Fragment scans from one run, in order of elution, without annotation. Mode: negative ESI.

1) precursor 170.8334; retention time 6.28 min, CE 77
# mz  Relative
52.0450  15
138.8683  14
141.1495  14
170.8335  999

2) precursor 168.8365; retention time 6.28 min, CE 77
# mz  Relative
57.4608  31
93.6928  29
130.8159  26
133.3394  27
137.0400  26
168.8365  999

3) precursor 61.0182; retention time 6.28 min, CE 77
# mz  Relative
61.0182  999

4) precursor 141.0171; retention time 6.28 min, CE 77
# mz  Relative
59.0139  999

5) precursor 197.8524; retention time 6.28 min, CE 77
# mz  Relative
45.9935  47
61.9885  999

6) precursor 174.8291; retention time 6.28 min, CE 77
# mz  Relative
41.6635  51
53.6952  44
66.5343  43
100.4466  47
138.8950  52
150.4871  42
156.2742  43
173.1259  46
174.8289  999

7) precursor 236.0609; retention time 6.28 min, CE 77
# mz  Relative
59.0139  999
88.9527  74
154.0579  718

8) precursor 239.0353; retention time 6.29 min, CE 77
# mz  Relative
51.5330  36
61.9885  999
62.4211  34

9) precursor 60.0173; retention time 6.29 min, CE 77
# mz  Relative
60.0173  999

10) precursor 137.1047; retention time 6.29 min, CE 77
# mz  Relative
61.9386  15
137.1047  999

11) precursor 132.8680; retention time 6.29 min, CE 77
# mz  Relative
48.4254  18
52.5661  18
68.4921  23
94.4419  20
132.8681  999

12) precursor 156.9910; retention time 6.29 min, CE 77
# mz  Relative
57.6460  73
59.0139  999
66.9599  60
70.9764  73
101.8002  64
103.3385  65

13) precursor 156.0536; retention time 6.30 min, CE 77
# mz  Relative
44.0465  42
47.9996  112
49.9006  36
49.9953  999

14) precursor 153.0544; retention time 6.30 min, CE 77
# mz  Relative
46.9962  171
47.9995  999
111.8983  34

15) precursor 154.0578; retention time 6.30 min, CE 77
# mz  Relative
47.9995  999
154.0578  44

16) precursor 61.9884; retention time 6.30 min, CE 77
# mz  Relative
45.9935  76
61.9885  999

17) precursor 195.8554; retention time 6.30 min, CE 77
# mz  Relative
61.9885  999

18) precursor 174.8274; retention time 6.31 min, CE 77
# mz  Relative
48.0610  46
80.9475  53
105.0016  57
174.8288  999

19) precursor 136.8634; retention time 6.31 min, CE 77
# mz  Relative
58.4922  62
66.6551  56
100.6222  67
109.2364  70
136.8631  999

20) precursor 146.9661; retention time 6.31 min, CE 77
# mz  Relative
45.9935  33
61.9885  999

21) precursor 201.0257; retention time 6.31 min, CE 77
# mz  Relative
59.0139  999
157.0358  61
201.0251  50

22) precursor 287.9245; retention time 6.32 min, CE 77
# mz  Relative
72.0253  175
125.0160  165
154.0580  379
202.8135  180
230.9854  167
251.9497  999

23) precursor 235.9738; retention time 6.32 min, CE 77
# mz  Relative
50.1568  80
59.0139  999
74.8289  66
94.2650  77
95.1363  66
105.0514  65
154.0578  527

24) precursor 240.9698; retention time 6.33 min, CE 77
# mz  Relative
50.7904  97
59.0139  999
81.9095  82

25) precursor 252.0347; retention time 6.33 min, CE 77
# mz  Relative
67.9727  809
151.0978  848
154.0572  999
170.0782  879

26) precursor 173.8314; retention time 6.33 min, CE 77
# mz  Relative
62.2265  428
173.8316  999

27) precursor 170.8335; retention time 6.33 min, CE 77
# mz  Relative
40.7185  12
103.3816  12
118.8993  12
170.8335  999

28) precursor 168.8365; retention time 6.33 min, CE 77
# mz  Relative
43.7422  25
72.7341  23
162.3233  21
168.8365  999

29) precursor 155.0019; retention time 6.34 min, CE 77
# mz  Relative
42.0645  293
43.1457  288
48.9990  999

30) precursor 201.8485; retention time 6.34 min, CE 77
# mz  Relative
59.0139  999
60.0174  125
61.9884  554
87.9305  37
146.8534  41
172.8880  41

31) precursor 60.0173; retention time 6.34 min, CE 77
# mz  Relative
60.0173  999

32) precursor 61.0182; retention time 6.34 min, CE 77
# mz  Relative
61.0182  999

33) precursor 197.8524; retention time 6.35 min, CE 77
# mz  Relative
45.9936  51
61.9885  999

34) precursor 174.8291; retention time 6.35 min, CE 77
# mz  Relative
43.7519  47
59.0137  54
79.0131  46
151.4916  43
174.8286  999

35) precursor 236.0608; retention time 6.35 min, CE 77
# mz  Relative
59.0139  999
82.9150  56
154.0579  346
191.9840  61

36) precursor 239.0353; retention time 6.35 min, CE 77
# mz  Relative
61.9884  999
82.2971  59
163.2233  54

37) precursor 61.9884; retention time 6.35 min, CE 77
# mz  Relative
45.9935  64
61.9885  999

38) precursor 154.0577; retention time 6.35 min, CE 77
# mz  Relative
47.9995  999
154.0577  30

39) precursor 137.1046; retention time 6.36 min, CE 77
# mz  Relative
54.9693  17
137.1048  999

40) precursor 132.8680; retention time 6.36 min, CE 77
# mz  Relative
43.0643  25
72.0262  22
120.0994  25
132.8680  999

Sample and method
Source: Escherichia coli
MS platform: Thermo Orbitrap Exploris 240
Strain: clinical isolate
Dose: 4x MIC
Material: bacterial cell pellet
Time: 0 h
Study: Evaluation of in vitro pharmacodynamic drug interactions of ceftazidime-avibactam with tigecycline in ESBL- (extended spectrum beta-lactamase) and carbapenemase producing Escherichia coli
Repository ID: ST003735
